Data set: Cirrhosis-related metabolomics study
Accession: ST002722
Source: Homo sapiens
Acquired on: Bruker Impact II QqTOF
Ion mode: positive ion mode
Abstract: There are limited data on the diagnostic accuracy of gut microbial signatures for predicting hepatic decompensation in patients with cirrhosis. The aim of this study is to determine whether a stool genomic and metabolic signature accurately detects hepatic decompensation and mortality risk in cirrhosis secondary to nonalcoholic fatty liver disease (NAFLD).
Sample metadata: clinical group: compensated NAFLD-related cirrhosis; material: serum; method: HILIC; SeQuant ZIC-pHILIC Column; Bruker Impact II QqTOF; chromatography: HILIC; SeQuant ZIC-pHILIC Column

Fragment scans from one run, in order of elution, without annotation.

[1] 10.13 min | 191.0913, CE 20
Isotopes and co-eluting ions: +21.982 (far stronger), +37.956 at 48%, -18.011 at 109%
109.065 100
84.081 79
137.059 77
173.092 62
81.070 62

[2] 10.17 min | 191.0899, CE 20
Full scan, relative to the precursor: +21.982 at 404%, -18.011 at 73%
137.059 100
109.066 94
81.070 67
84.081 44

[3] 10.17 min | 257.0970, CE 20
127.050 100

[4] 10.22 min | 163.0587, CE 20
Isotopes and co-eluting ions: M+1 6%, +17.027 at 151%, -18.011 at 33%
162.113 100

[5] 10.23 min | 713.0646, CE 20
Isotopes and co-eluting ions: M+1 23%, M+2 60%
338.050 100
340.047 94
446.055 59
499.056 49
177.043 48
179.041 46
444.058 42
393.051 41
391.053 34
501.055 34

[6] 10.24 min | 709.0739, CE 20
338.051 100
336.053 68
444.057 46
177.044 44
497.060 44
340.049 40
499.058 39
391.054 38
446.055 37
179.040 24

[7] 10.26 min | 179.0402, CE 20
85.029 100

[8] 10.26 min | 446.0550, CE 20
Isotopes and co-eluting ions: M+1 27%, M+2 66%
179.040 100
177.042 81

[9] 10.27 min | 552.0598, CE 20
340.048 100
338.052 98
177.044 59
179.040 51
71.037 44
339.047 43
337.054 35
336.052 34
393.052 33
285.047 28

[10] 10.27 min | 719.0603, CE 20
342.044 100
340.047 95
448.050 49
344.041 42
450.048 39
503.054 39
338.051 34
395.048 32
501.053 31
393.050 25

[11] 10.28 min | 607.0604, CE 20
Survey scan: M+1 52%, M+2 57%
338.050 100

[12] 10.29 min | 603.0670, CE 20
338.054 100

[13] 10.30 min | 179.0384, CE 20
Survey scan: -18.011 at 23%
89.006 100
85.028 81

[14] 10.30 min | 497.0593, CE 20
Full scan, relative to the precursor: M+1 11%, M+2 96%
184.074 100
104.107 65
177.044 45

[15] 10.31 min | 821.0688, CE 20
712.072 100

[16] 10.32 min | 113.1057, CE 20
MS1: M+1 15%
70.065 100
113.107 58

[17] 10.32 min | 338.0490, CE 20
177.044 100
71.036 99
179.040 67

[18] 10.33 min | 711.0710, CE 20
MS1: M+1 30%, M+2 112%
338.051 100
340.048 58
446.055 54
444.059 49
177.044 48
499.058 45
391.055 45
497.062 42
179.041 42
336.054 41

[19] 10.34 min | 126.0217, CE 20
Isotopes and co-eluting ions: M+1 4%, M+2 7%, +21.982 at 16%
126.023 100
108.012 49

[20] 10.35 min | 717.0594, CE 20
340.048 100
342.045 65
338.051 55
448.052 52
501.055 50
446.054 41
393.051 39
179.041 39
395.048 36
503.052 34

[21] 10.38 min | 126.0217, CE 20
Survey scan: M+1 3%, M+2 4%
126.022 100
108.012 59

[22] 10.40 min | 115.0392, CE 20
70.065 100
113.107 12

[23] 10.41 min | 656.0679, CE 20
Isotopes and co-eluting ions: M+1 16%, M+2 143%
338.051 100

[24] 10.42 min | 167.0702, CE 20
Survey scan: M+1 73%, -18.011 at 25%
124.088 100
95.061 63
120.081 51

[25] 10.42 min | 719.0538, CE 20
340.047 100
342.045 91
448.051 41
503.051 39
338.050 38
450.049 33
501.054 28
344.043 26
395.046 25
179.040 22

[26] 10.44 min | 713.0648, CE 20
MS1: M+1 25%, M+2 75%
338.050 100
340.048 77
446.055 57
499.058 48
393.051 42
177.044 40
179.041 40
391.054 39
444.058 37
501.055 36

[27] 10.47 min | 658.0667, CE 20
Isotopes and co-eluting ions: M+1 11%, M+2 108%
338.052 100

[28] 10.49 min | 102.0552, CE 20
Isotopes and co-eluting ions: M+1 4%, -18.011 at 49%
84.045 100

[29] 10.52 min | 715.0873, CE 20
340.048 100
338.050 78
446.054 40
342.045 38
501.056 34
393.051 33
499.059 32
448.050 29
179.040 27
395.048 21

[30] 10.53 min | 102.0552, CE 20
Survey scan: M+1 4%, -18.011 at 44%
84.045 100

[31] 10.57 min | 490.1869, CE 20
148.060 100

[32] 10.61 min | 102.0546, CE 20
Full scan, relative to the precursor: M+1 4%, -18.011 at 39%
84.045 100

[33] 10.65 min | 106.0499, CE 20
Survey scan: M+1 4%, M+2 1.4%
88.039 100

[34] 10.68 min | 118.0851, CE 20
118.086 100
70.066 38

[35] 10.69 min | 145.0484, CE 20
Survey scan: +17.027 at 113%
84.045 100
102.055 20
130.050 11
85.029 3

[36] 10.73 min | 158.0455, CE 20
70.065 100

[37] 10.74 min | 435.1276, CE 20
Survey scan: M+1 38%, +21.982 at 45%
288.075 100
126.022 51
270.065 39

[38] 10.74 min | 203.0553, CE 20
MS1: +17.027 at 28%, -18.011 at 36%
85.030 100
101.009 72
84.045 65
119.019 62

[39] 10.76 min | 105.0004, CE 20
104.108 100

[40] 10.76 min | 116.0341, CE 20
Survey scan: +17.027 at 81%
70.066 100

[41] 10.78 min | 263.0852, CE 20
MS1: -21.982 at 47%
203.052 100

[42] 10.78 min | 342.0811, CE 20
148.060 100
130.050 46
326.126 17

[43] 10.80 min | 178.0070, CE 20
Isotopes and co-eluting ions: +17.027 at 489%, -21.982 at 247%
70.066 100
118.086 72
113.072 56

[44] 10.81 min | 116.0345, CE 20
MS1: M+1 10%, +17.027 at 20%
70.065 100

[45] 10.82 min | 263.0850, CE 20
203.052 100

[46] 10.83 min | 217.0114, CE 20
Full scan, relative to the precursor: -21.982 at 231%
98.976 100

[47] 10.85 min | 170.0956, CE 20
124.087 100
83.060 22
96.069 18
109.076 18
170.092 16

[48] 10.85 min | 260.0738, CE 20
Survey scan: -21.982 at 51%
203.054 100

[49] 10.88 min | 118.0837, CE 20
118.086 100

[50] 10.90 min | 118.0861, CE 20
118.086 100

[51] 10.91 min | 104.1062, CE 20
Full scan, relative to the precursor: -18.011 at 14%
104.107 100

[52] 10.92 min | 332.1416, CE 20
332.144 100

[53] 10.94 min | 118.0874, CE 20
118.087 100

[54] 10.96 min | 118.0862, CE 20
118.086 100

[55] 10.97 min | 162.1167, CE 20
162.114 100
103.041 89

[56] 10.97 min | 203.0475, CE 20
119.019 100
101.009 81

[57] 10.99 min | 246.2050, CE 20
246.206 100

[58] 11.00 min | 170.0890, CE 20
124.087 100
109.076 23
96.068 19
83.061 17
170.092 16

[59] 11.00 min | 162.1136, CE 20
162.113 100

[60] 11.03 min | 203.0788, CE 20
119.018 100
101.009 89
85.028 81
137.030 64
